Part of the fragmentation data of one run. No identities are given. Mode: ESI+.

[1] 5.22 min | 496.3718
99.003 <7.8>  104.105 <10.4>  124.998 <11.9>  140.074 <8.1>  173.014 <7.0>  184.075 <100.0>  185.079 <8.0>  209.086 <7.0>  275.161 <7.2>  322.349 <40.4>  323.354 <18.0>  340.355 <10.6>  341.363 <11.3>  478.328 <8.9>

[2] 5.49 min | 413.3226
146.004 <9.0>  149.095 <7.9>  158.030 <7.7>  177.132 <7.9>  184.077 <7.2>  217.098 <6.6>  413.322 <100.0>

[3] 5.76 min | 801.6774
97.064 <4.6>  109.065 <7.7>  125.001 <3.2>  146.983 <5.6>  184.074 <100.0>  185.077 <3.6>  299.238 <4.9>  383.329 <12.2>  401.341 <62.5>  402.344 <18.0>  403.352 <3.1>  538.516 <6.6>  621.484 <5.8>  745.487 <3.6>

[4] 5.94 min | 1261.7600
126.056 <7.7>  138.055 <8.3>  144.066 <3.5>  168.067 <6.2>  186.077 <40.7>  187.081 <4.2>  204.087 <82.9>  205.090 <7.4>  366.140 <100.0>  367.142 <20.5>  368.142 <3.1>  554.515 <3.4>  555.517 <3.5>  572.527 <8.9>

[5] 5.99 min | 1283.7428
168.065 <8.3>  185.080 <8.3>  186.077 <10.4>  198.037 <8.3>  204.087 <21.7>  205.094 <8.3>  267.270 <9.6>  365.859 <9.1>  366.142 <17.1>  728.529 <10.2>  771.505 <8.6>  908.461 <8.3>  1281.721 <9.1>  1283.739 <100.0>

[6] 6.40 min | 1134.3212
146.980 <33.4>  184.073 <100.0>  669.435 <12.6>  695.461 <16.8>  728.525 <14.3>  732.551 <21.3>  733.555 <16.2>  745.490 <10.1>  754.532 <38.1>  755.535 <20.6>  804.505 <9.6>  804.555 <17.0>  805.545 <10.8>  807.577 <10.1>

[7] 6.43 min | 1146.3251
146.983 <21.0>  184.073 <100.0>  549.489 <14.3>  571.468 <16.8>  695.461 <23.9>  732.551 <18.7>  745.480 <25.1>  754.538 <41.6>  755.543 <16.2>  756.539 <15.2>  782.564 <16.0>  804.552 <29.3>  805.560 <20.4>  808.577 <18.1>

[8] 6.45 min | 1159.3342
146.983 <28.0>  184.074 <100.0>  185.080 <20.4>  621.490 <15.8>  622.487 <15.4>  695.466 <28.4>  732.551 <18.5>  745.474 <15.0>  754.544 <24.1>  755.534 <22.6>  781.547 <13.8>  783.566 <16.1>  804.549 <40.5>  805.559 <23.3>

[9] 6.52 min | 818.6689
86.098 <9.7>  146.981 <5.8>  184.073 <100.0>  185.079 <7.1>  204.141 <7.3>  264.273 <8.1>  265.266 <6.0>  282.277 <20.0>  300.290 <10.7>  318.300 <5.9>  636.614 <5.9>  638.607 <14.2>  656.611 <7.0>  754.545 <6.8>

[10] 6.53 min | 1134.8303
146.984 <19.2>  184.074 <100.0>  571.471 <14.6>  622.493 <7.5>  695.460 <19.7>  696.460 <8.7>  697.472 <8.2>  745.477 <8.9>  754.534 <33.3>  755.534 <15.1>  756.540 <9.7>  780.552 <11.0>  782.565 <11.1>  804.542 <18.2>

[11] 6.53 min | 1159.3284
146.980 <20.3>  184.074 <100.0>  185.078 <18.2>  571.466 <11.5>  622.497 <12.4>  721.476 <14.8>  732.552 <15.5>  745.477 <16.6>  754.528 <36.1>  755.534 <21.0>  780.539 <17.5>  782.569 <18.1>  804.553 <37.6>  805.549 <20.1>

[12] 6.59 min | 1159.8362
146.983 <13.9>  184.073 <100.0>  313.272 <12.1>  572.488 <12.1>  695.458 <20.1>  732.547 <13.6>  746.480 <12.5>  754.530 <45.0>  755.546 <29.3>  780.560 <15.4>  781.549 <13.2>  782.566 <18.1>  804.547 <13.4>  805.565 <24.8>

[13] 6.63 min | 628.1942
223.064 <75.4>  225.042 <46.6>  226.044 <16.3>  285.012 <46.4>  299.064 <51.1>  300.064 <25.8>  303.019 <27.9>  355.070 <100.0>  356.070 <38.5>  357.069 <27.8>  359.028 <23.1>  360.027 <15.3>  371.097 <18.5>  373.081 <17.8>

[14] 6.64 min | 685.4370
125.133 <7.0>  138.068 <6.6>  155.090 <7.7>  177.121 <7.7>  184.070 <6.2>  300.258 <7.1>  300.295 <10.2>  311.184 <6.6>  388.210 <6.2>  554.337 <6.2>  572.339 <7.3>  670.951 <6.2>  682.581 <7.1>  685.435 <100.0>

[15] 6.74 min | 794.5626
135.117 <4.9>  146.981 <24.6>  184.075 <100.0>  185.077 <7.3>  198.092 <4.3>  575.503 <4.4>  589.519 <4.2>  609.487 <6.5>  611.500 <10.1>  621.485 <4.9>  733.479 <6.1>  745.467 <4.7>  792.549 <5.7>  794.569 <8.6>

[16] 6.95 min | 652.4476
157.120 <2.3>  178.126 <3.4>  218.154 <92.6>  219.157 <11.0>  220.162 <4.2>  264.219 <2.5>  269.100 <2.4>  435.211 <2.5>  435.300 <100.0>  436.305 <33.5>  437.310 <3.0>  629.086 <2.6>  636.412 <4.2>  649.106 <3.5>

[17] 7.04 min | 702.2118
184.074 <32.3>  223.064 <75.3>  225.043 <28.2>  285.010 <24.6>  299.061 <53.5>  300.063 <30.9>  341.016 <21.4>  355.069 <100.0>  356.073 <33.6>  357.068 <20.0>  359.030 <36.8>  360.030 <23.4>  371.101 <31.6>  429.090 <29.8>

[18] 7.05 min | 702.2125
167.054 <35.2>  223.066 <78.6>  225.042 <32.5>  285.009 <42.9>  299.063 <80.4>  300.063 <33.3>  303.021 <29.6>  355.070 <100.0>  356.070 <59.3>  359.028 <89.0>  360.029 <25.6>  361.025 <23.9>  373.085 <22.4>  429.086 <28.0>

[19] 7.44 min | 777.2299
146.982 <43.5>  167.055 <26.5>  223.064 <54.2>  299.063 <63.8>  303.022 <21.1>  355.070 <100.0>  356.068 <44.7>  357.069 <27.5>  359.027 <44.1>  360.030 <25.6>  371.104 <23.1>  429.088 <27.3>  597.482 <57.9>  721.480 <30.9>

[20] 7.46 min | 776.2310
146.981 <37.5>  167.057 <21.4>  184.074 <23.1>  223.066 <25.5>  225.044 <23.8>  268.979 <17.7>  281.053 <21.2>  299.063 <30.5>  355.070 <100.0>  356.072 <22.2>  359.030 <30.5>  371.101 <23.4>  373.080 <20.9>  575.506 <22.5>

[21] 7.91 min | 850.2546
167.056 <18.9>  223.065 <31.6>  225.039 <20.6>  285.009 <24.4>  299.064 <50.5>  355.070 <100.0>  356.073 <26.6>  357.067 <24.4>  359.029 <59.2>  371.102 <38.1>  373.085 <26.9>  374.080 <17.4>  429.089 <30.3>  780.552 <17.1>

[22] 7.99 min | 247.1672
106.060 <5.4>  107.063 <16.0>  122.074 <5.8>  124.015 <5.3>  124.087 <100.0>  125.090 <9.7>  148.088 <24.3>  149.078 <5.4>  161.094 <5.3>  165.116 <15.1>  166.112 <4.9>  189.110 <7.7>  206.105 <3.4>  230.137 <3.7>

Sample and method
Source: Mus musculus
Acquired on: impact
Run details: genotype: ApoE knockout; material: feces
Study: ApoE-Knockout Mice Hypoxia Antibiotics
